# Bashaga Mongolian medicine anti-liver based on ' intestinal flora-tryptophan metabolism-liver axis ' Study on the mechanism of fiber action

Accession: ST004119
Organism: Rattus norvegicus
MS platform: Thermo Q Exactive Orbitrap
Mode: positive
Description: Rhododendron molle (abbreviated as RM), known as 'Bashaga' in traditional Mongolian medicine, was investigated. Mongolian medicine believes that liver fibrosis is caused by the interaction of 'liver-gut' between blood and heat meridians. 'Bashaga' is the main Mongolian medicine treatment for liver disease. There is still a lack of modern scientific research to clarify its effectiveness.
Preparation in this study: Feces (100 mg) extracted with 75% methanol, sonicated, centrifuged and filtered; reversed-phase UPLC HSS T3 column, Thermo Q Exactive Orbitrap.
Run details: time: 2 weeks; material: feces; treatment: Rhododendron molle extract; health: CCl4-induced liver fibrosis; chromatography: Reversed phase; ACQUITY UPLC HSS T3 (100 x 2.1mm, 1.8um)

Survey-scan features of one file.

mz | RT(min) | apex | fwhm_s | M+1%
776.5724 | 9.74 | 2.5e6 | 11 | 42
388.2224 | 9.74 | 1.9e6 | 21 | 41
370.4319 | 9.74 | 1.6e6 | 21 | -
372.3192 | 9.74 | 9.6e5 | 179 | -
467.3134 | 9.74 | 9.2e5 | 9 | -
427.3206 | 9.74 | 7.0e5 | 13 | -
129.0549 | 9.74 | 6.6e5 | 158 | -
781.5293 | 9.74 | 5.8e5 | 9 | -
399.3614 | 9.74 | 4.9e5 | 28 | -
383.3674 | 9.74 | 4.4e5 | 49 | -
471.3099 | 9.74 | 4.3e5 | 8 | -
433.2704 | 9.74 | 3.5e5 | 49 | -
363.2889 | 9.74 | 2.8e5 | 11 | -
199.1805 | 9.74 | 2.4e5 | 38 | -
891.5213 | 9.74 | 1.9e5 | 17 | -
217.1952 | 9.78 | 1.9e6 | 11 | -
383.3309 | 9.78 | 1.8e6 | 13 | -
203.1795 | 9.78 | 1.8e6 | 11 | -
219.1744 | 9.78 | 1.5e6 | 11 | -
221.1901 | 9.78 | 1.3e6 | 11 | -
207.1745 | 9.78 | 1.3e6 | 9 | -
247.2055 | 9.78 | 1.1e6 | 11 | -
215.1795 | 9.78 | 9.9e5 | 11 | -
737.5016 | 9.78 | 8.8e5 | 9 | -
259.1904 | 9.78 | 8.6e5 | 141 | -
195.1746 | 9.78 | 7.9e5 | 13 | -
201.1638 | 9.78 | 7.6e5 | 11 | -
319.2479 | 9.78 | 6.7e5 | 9 | -
229.1950 | 9.78 | 6.6e5 | 11 | -
775.4379 | 9.78 | 6.4e5 | 19 | 57
245.1900 | 9.78 | 6.2e5 | 9 | -
191.1794 | 9.78 | 6.1e5 | 13 | -
501.3391 | 9.78 | 5.8e5 | 9 | -
395.3673 | 9.78 | 5.8e5 | 19 | -
205.1588 | 9.78 | 5.1e5 | 15 | -
315.2681 | 9.78 | 5.0e5 | 9 | -
358.2950 | 9.78 | 4.5e5 | 21 | -
464.3733 | 9.78 | 4.5e5 | 13 | -
352.2846 | 9.78 | 3.7e5 | 9 | -
261.2214 | 9.78 | 3.6e5 | 11 | -
257.2263 | 9.78 | 3.5e5 | 21 | -
205.1952 | 9.78 | 2.5e5 | 13 | -
231.2107 | 9.78 | 2.3e5 | 9 | -
525.3400 | 9.81 | 1.9e6 | 21 | 43
497.3602 | 9.81 | 1.7e6 | 21 | -
501.3555 | 9.81 | 1.5e6 | 11 | -
341.2299 | 9.81 | 1.0e6 | 9 | -
233.1900 | 9.81 | 9.9e5 | 9 | -
336.2744 | 9.81 | 9.6e5 | 11 | -
365.3204 | 9.81 | 8.4e5 | 11 | -
746.5264 | 9.81 | 5.4e5 | 7 | -
500.3450 | 9.81 | 5.3e5 | 13 | -
520.3841 | 9.81 | 3.2e5 | 21 | -
570.4357 | 9.81 | 3.0e5 | 15 | -
130.1552 | 9.81 | 2.6e5 | 30 | -
515.3710 | 9.81 | 2.5e5 | 15 | -
339.3450 | 9.81 | 2.2e5 | 34 | -
333.2788 | 9.81 | 2.1e5 | 32 | -
340.2847 | 9.85 | 6.7e5 | 17 | -
461.3627 | 9.85 | 5.0e5 | 15 | -
475.7866 | 9.85 | 1.9e5 | 19 | -
451.3183 | 9.88 | 2.1e6 | 6 | 32
419.3520 | 9.88 | 1.4e6 | 21 | 27
438.3658 | 9.88 | 1.3e6 | 19 | -
397.3100 | 9.88 | 9.7e5 | 11 | -
649.4486 | 9.88 | 8.8e5 | 13 | -
314.3053 | 9.88 | 4.0e5 | 8 | -
214.2530 | 9.88 | 2.0e5 | 21 | -
428.4463 | 9.92 | 2.6e6 | 15 | 29
293.2474 | 9.92 | 1.5e6 | 13 | 18
569.4312 | 9.92 | 1.4e6 | 21 | -
280.2635 | 9.92 | 1.4e6 | 13 | 22
481.3289 | 9.92 | 7.7e5 | 11 | -
483.3446 | 9.92 | 4.6e5 | 13 | -
484.2749 | 9.92 | 2.3e5 | 38 | -
147.1209 | 9.92 | 2.1e5 | 19 | -
461.2878 | 9.95 | 1.5e6 | 36 | 47
391.3206 | 9.95 | 1.4e6 | 13 | -
605.4230 | 9.95 | 1.1e6 | 8 | 27
307.2631 | 9.95 | 1.1e6 | 10 | -
417.3364 | 9.95 | 1.1e6 | 13 | -
658.4730 | 9.95 | 9.4e5 | 8 | -
441.3382 | 9.95 | 8.6e5 | 15 | -
480.3210 | 9.95 | 5.7e5 | 8 | -
310.3104 | 9.95 | 4.0e5 | 10 | -
370.4044 | 9.95 | 3.6e5 | 38 | -
504.3059 | 9.95 | 2.7e5 | 23 | -
289.2162 | 9.95 | 2.4e5 | 19 | -
363.2507 | 9.95 | 2.3e5 | 10 | -
444.3553 | 9.95 | 2.1e5 | 19 | -
631.3580 | 9.95 | 2.1e5 | 17 | -
369.3153 | 9.99 | 2.0e6 | 8 | -
512.5038 | 9.99 | 1.8e6 | 8 | 45
561.3969 | 9.99 | 1.1e6 | 10 | -
393.3510 | 9.99 | 6.1e5 | 13 | -
413.3414 | 9.99 | 5.9e5 | 30 | -
435.3467 | 9.99 | 5.1e5 | 10 | -
539.4155 | 9.99 | 4.0e5 | 8 | -
235.1329 | 9.99 | 2.2e5 | 107 | -
314.2688 | 10.02 | 1.8e6 | 13 | -
